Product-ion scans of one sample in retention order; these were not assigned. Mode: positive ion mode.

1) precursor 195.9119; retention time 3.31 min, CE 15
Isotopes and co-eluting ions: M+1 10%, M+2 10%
72.9375 94
78.8883 83
109.9737 100
116.9689 46
136.8988 42
139.8815 78
146.0339 53
150.0685 53
159.0457 42
176.8952 42

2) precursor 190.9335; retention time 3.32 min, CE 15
92.9009 53
107.0505 76
132.9055 62
134.8922 97
134.9462 56
147.8401 68
150.9146 44
168.0323 97
168.9229 79
173.8521 100

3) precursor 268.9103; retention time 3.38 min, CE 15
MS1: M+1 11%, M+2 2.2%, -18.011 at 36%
107.0857 91
123.8921 79
162.9269 42
168.0719 63
168.9203 34
180.1845 100
183.9131 57
210.1662 51
225.7771 96
245.9623 45

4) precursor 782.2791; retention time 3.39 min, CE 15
138.0901 37
150.0872 100
270.7866 44
369.0147 35
399.4227 36
661.3174 41
673.7351 47
675.6410 40
759.3754 40
782.2805 47

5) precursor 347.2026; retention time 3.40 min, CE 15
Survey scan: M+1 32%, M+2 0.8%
136.0619 15
143.8844 14
176.8859 14
216.8560 17
234.8346 18
245.8559 24
261.9400 21
288.1227 21
302.0882 25
347.2043 100

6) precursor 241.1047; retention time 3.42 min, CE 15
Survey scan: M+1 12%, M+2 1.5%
90.1175 67
102.9452 98
117.0564 75
130.9762 100
149.0702 91
157.9864 65
182.9866 86
201.9552 65
209.8950 72
241.1053 95

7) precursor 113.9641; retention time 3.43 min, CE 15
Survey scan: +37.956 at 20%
98.1511 100
105.6105 82

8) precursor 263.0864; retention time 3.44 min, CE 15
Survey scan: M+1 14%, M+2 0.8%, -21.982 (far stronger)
133.9118 94
149.0555 100
151.9234 100
156.8885 48
183.0103 51
184.8962 64
194.0782 57
197.8527 42
260.8779 60
263.0832 75

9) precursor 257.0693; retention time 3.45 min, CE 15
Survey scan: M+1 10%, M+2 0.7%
83.1146 61
111.0659 59
133.9072 59
136.9220 63
144.0418 71
152.9832 65
155.8597 59
198.9264 100
205.1236 63
220.8813 94

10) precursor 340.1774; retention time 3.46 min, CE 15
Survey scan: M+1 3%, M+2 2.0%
140.8725 100
142.9815 67
150.9161 94
154.9645 97
155.0215 67
165.9238 56
192.9674 89
216.8300 75
233.8577 69
251.8418 61

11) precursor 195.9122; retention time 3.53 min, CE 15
87.9469 96
110.0935 66
114.9457 97
114.9670 76
118.9201 66
124.9040 90
138.9610 100
156.9628 52
170.9259 79

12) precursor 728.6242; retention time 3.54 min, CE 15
288.1300 54
365.8747 100
427.0330 59
430.2682 75
553.6201 57
586.7726 68
632.5468 62
645.3545 64
662.3517 100
675.6644 64

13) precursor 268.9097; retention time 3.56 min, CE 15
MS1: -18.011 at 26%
124.9162 73
131.0720 98
134.8282 98
171.8544 69
174.9756 71
178.0015 69
183.8928 100
194.9091 75
196.9921 69
251.1796 71

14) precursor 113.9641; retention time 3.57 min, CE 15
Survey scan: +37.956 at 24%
73.5844 100
76.9337 57
81.8142 68
81.8328 77

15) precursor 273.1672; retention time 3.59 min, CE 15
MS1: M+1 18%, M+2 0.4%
105.0334 56
132.9046 91
144.8710 51
168.9252 50
172.8619 100
174.9033 47
175.9179 57
192.9215 41
212.9169 41
273.1642 79

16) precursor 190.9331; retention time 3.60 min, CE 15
96.0448 53
107.0485 100
135.0431 75
135.0825 27
147.8540 29

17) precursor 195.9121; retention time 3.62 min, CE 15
72.9381 76
107.1240 65
112.0497 63
118.8813 78
128.0921 100
153.0568 63
162.8523 86
163.8006 67
165.0607 92
181.8000 65

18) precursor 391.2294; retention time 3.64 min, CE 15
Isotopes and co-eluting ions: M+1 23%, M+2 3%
149.0215 3
149.0721 3
210.8471 3
219.9446 6
261.8060 4
299.1741 3
319.1352 5
354.0185 3
359.9108 4
391.2278 100

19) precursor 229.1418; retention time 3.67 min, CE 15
129.0722 31
130.9225 23
132.9041 100
150.9138 44
167.9139 43
178.9226 26
186.8920 69
192.8802 22
203.8235 19
229.1454 28

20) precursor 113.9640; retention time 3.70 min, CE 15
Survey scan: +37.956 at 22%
53.9637 100
60.0794 67
75.0188 89
91.9835 80
97.9416 71

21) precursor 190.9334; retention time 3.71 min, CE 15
71.9297 68
79.0016 68
79.0539 50
110.0067 61
111.9444 81
132.9055 100
134.9406 54
168.9277 90

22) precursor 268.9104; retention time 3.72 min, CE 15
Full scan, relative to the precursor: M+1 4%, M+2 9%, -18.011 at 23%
92.0602 60
120.9525 68
137.9924 59
148.9211 85
155.9182 100
168.8635 42
172.8596 45
183.8567 38
186.0833 40
262.8045 66

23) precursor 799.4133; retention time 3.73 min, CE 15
201.7853 100
214.1201 55
259.0996 54
278.9673 60
415.1750 75
625.8827 55
705.8766 57
715.3557 57
763.4092 75
766.2986 74

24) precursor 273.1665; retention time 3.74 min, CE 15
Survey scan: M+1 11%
114.0460 62
130.9025 40
132.9055 100
138.0141 54
141.0773 41
150.9122 46
156.0683 41
169.1362 38
171.1033 40
273.1670 98

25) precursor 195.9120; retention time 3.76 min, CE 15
72.9370 58
110.0953 78
113.9652 86
132.9060 70
137.0109 58
138.9651 100
140.1323 82
143.0155 64
162.0103 70
166.8738 60

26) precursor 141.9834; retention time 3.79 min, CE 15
99.9633 76
130.0648 100

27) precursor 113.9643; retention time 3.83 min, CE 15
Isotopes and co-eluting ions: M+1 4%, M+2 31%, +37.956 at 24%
52.0104 52
57.0681 43
81.0041 45
84.0997 42
90.8626 73
95.0575 100
98.9502 65
108.9813 88

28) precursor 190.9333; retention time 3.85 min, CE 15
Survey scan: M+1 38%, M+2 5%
107.0482 57
110.0089 89
117.0557 89
140.9400 97
144.1664 57
149.9534 77
165.0680 71
168.8846 100
173.9276 63
178.8606 100

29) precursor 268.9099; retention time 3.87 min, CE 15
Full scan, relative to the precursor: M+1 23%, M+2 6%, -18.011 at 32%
116.0581 68
149.9063 89
157.8740 87
172.1179 77
172.8658 98
180.9964 100
190.9312 74
209.9391 92
210.8820 85
212.8800 70

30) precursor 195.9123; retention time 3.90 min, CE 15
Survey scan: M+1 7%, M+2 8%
72.9381 58
82.0668 50
113.9627 55
115.9642 73
129.1107 75
153.9111 50
156.0217 100
156.8888 48
181.0769 48
184.9308 58

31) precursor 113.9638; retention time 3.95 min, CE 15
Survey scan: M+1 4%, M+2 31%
60.0201 87
66.9883 64
72.9812 64
75.9467 64
76.0715 100
86.8663 87
90.0094 73
105.0609 86

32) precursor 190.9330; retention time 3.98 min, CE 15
91.0537 57
107.0505 66
130.9684 87
131.8936 32
132.9041 100
135.0431 51
135.0481 45

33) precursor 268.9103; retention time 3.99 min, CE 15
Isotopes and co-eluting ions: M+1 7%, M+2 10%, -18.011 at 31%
142.9324 60
149.9043 69
150.9141 100
164.8111 56
168.9305 58
180.0807 44
197.8673 55
212.8704 68
219.8463 53
264.7985 63

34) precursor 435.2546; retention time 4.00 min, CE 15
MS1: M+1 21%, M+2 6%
96.9216 4
129.1309 4
260.7894 4
290.7998 3
329.7496 3
329.8094 3
330.0530 6
344.8872 4
357.8114 3
435.2559 100

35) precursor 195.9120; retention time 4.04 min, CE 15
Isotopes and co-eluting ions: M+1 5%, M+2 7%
59.9472 100
72.9383 83
89.9410 52
113.9635 74
113.9669 67
120.9574 74
122.0215 76
122.9503 71
158.0001 57
166.9805 64

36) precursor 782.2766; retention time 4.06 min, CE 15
171.0433 58
173.0008 55
347.0906 50
506.0349 100
534.1855 48
618.5485 53
630.5499 56
656.2031 45
666.2505 79
682.2821 44

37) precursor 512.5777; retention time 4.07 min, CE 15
125.0725 63
156.0769 76
274.9981 59
355.7409 87
365.3224 83
369.7370 65
391.6668 100
411.7970 78
451.7491 65
477.3369 76

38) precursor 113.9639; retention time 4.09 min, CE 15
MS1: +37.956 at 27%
53.9480 71
64.8969 70
64.9734 71
72.0562 82
75.0021 63
82.9450 54
83.0050 100
101.1200 50
105.8608 68
110.8642 68

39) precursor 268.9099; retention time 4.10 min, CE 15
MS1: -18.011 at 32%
120.8780 78
132.9031 62
149.9293 62
150.0704 76
157.8907 71
164.9274 60
165.0227 62
194.8691 59
208.9063 100
209.0054 59

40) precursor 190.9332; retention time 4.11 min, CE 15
67.0532 59
91.0542 68
105.0719 100
108.0550 74
114.0095 47
132.9055 65
137.0981 71
151.8635 41
153.9107 85

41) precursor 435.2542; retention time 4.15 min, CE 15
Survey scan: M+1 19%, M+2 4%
184.0494 3
247.8425 3
253.8368 5
266.9361 5
276.8279 3
332.1687 3
343.8043 3
349.7585 5
353.9418 3
435.2572 100

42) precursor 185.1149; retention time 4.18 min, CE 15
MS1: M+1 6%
57.9389 51
86.9434 71
88.0206 78
97.9700 100
142.0526 81
163.0574 47

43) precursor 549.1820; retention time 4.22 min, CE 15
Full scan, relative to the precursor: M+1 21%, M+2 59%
331.1773 2
427.6697 1
439.1764 1
477.2318 7
478.2330 1
513.2031 13
514.1971 1
514.2097 4
515.2066 5
549.1809 100

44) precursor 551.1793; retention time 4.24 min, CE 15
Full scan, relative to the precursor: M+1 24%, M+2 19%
271.7748 2
331.1729 2
441.1700 2
513.2069 5
514.2141 3
515.2009 7
515.2108 2
516.2106 2
516.8911 2
551.1788 100

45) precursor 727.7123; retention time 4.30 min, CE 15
84.0795 36
129.1033 39
152.1454 47
237.1350 100
569.2866 35
585.3178 36
637.3339 33
660.0267 53
684.0392 43
727.7072 56

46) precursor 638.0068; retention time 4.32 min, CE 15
129.1046 100
392.8564 42
419.0497 39
495.7335 44
539.2856 76
547.9793 50
551.2773 45
622.3414 67
633.0078 50
637.9992 49

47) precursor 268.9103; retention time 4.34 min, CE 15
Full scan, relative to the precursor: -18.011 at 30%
119.0509 72
128.9444 55
138.9698 68
138.9832 65
142.9305 57
149.9083 55
177.0190 63
179.8990 100
194.0504 65
210.8848 62

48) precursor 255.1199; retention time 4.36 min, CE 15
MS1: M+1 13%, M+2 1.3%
71.9760 50
91.9619 60
115.9651 58
121.9091 55
155.8597 100
156.8933 48
171.8539 55
190.8646 49
198.0025 57
255.1159 64

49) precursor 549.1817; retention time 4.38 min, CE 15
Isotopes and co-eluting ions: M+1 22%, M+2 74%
331.1670 6
331.1765 2
332.1716 1
477.2271 3
478.2318 2
513.2047 15
514.2083 3
515.2057 5
521.2208 1
549.1805 100

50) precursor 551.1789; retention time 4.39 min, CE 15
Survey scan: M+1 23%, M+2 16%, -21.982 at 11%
331.1687 4
347.1701 2
477.2241 2
513.1072 2
513.2019 3
513.2131 2
514.2056 6
515.1967 4
526.9468 2
551.1783 100

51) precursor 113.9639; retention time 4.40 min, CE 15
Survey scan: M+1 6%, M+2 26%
77.9984 70
98.8287 100

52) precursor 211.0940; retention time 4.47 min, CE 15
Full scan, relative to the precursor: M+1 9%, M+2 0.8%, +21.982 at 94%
72.9364 35
79.0542 66
96.9747 100
97.9663 38
124.9691 38
132.9608 46
146.0493 100
151.0968 48
152.9787 38
158.0157 43

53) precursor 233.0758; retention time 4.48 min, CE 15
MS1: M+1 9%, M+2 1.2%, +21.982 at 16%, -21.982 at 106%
127.0052 18
132.9048 100
134.9005 23
146.9987 19
149.9039 26
153.0237 30
167.9183 26
169.9272 32
173.9268 31
233.0767 60

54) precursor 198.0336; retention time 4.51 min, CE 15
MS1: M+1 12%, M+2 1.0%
55.9350 53
90.9480 51
96.0809 74
100.9354 51
109.9828 100
116.9286 46
138.9504 65
139.9608 60
145.0745 60
149.9613 67

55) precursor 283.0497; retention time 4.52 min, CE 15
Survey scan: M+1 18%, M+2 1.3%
95.9678 31
109.9828 51
147.9979 30
155.9899 41
156.9786 33
172.8608 32
172.8652 38
209.8722 100
217.8847 48
225.0198 39

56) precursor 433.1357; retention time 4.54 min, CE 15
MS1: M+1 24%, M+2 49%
182.9727 86
213.0225 71
269.8637 65
294.8246 61
299.9720 78
300.0857 80
323.0405 98
351.7929 67
355.0432 61
422.7530 100

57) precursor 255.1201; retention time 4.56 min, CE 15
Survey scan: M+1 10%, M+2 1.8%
103.0749 11
124.1479 11
132.9054 12
133.9100 10
152.0017 15
169.9794 10
171.8559 11
194.9836 14
216.9607 11
255.1206 100

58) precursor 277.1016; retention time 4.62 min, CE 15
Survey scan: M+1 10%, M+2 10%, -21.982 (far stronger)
115.9665 23
132.9054 39
133.9123 100
140.0173 27
149.9086 34
150.9147 46
151.9206 29
156.8895 93
198.9290 24
201.0434 31

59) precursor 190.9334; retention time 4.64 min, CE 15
81.9497 55
110.0081 49
117.8806 45
124.9665 65
132.8981 59
132.9039 48
149.0777 100
150.9143 53
151.1466 51
160.2038 57

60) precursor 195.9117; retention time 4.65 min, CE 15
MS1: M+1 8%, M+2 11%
70.9678 74
71.9316 100
73.9459 27
113.9662 91
115.9672 26
117.9328 47
138.9607 83
148.9885 26
183.1030 52

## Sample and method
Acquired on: Waters SYNAPT G2-S
